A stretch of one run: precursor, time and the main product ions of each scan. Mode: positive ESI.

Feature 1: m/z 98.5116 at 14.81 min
above 40% of base peak: 96.009; 88.004; 87.004; 77.998
10-40%: 97.009; 88.018; 86.006
below 10%: 94.019

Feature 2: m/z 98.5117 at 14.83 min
above 40% of base peak: 96.008; 87.005
10-40%: 97.008; 96.030; 88.005; 77.999
below 10%: 88.022; 76.999

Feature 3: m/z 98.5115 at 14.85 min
above 40% of base peak: 96.006; 87.004
10-40%: 86.008; 82.995; 78.000
below 10%: 97.010; 96.031; 89.940; 88.015; 81.962; 79.015

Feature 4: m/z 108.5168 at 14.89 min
above 40% of base peak: 96.010; 87.004
10-40%: 97.028; 88.005; 86.006; 77.998
below 10%: 106.032; 105.006; 99.014; 96.103; 90.900; 82.996; 80.939

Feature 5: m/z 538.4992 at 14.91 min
above 40% of base peak: 507.501; 498.494
10-40%: 510.004; 507.998; 499.495; 499.002; 480.479; 395.488; 320.915
below 10%: 531.016; 519.013; 508.534; 507.706; 498.573; 488.721; 486.242; 471.893; 454.953; 450.767; 448.262; 436.815; 435.882; 378.790; 377.884; 366.828; 342.916; 340.936; 339.978; 321.923; 260.826; 256.883; 247.935; 166.031; 144.987; 113.962; 82.072

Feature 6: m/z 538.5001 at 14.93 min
above 40% of base peak: 519.004; 507.495; 498.491
10-40%: 536.039; 519.512; 509.996; 507.999; 502.974; 499.486; 498.986; 498.666; 480.799; 460.216; 454.924; 444.257; 434.906; 367.988; 285.870; 248.919; 168.981; 154.996; 95.011
below 10%: 528.748; 526.979; 505.031; 504.105; 458.363; 446.807; 432.930; 423.958; 407.258; 357.291; 344.198; 341.792; 268.945; 127.886

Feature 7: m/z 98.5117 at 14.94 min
above 40% of base peak: 96.009; 87.004
10-40%: 77.998
below 10%: 88.002

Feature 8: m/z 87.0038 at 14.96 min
above 40% of base peak: 87.004; 84.960
10-40%: 77.999
below 10%: 81.938; 79.935

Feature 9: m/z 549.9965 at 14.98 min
above 40% of base peak: 538.498; 526.993
10-40%: 539.496; 539.003; 527.998; 527.497; 115.960
below 10%: 545.960; 537.501; 529.495; 525.993; 508.980; 133.968

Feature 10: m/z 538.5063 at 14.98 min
above 40% of base peak: 519.004; 510.002
10-40%: 526.002; 519.534; 519.466; 519.175; 518.505; 510.503; 510.101; 507.495; 501.474; 501.425; 500.997; 500.973; 498.494; 493.205; 483.853; 482.276; 480.293; 480.045; 478.853; 477.975; 469.078; 468.255; 462.213; 453.946; 438.798; 384.080; 380.252; 376.977; 372.886; 366.734; 238.960; 208.887; 202.868; 109.103

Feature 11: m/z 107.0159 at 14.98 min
above 40% of base peak: 88.932; 87.004
10-40%: 99.946; 96.009; 90.905; 89.937; 86.006; 81.936; 79.941; 77.999
below 10%: 105.014; 99.924; 90.948; 89.960; 88.004; 86.936; 82.997

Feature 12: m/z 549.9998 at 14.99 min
above 40% of base peak: 538.498; 526.991
10-40%: 539.500; 538.998; 527.495; 133.969; 115.959
below 10%: 540.500; 540.005; 537.504; 536.990; 530.493; 529.992; 529.493; 528.000; 526.491; 525.992; 517.983; 509.493; 508.977

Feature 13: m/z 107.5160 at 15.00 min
above 40% of base peak: 87.004
10-40%: 96.009; 77.999
below 10%: 105.934; 99.948; 95.010; 88.933; 86.006; 82.995; 81.937

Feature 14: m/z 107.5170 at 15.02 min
above 40% of base peak: 87.005
10-40%: 96.009; 86.006; 77.999
below 10%: 105.936; 99.947; 98.013; 90.948; 88.932; 81.936

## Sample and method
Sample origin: Homo sapiens
Instrument: maXis 4G
Preparation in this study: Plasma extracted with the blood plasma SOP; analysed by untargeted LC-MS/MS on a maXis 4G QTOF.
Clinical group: liver cirrhosis
Material: blood plasma
Project: Nobel twin study blood plasma
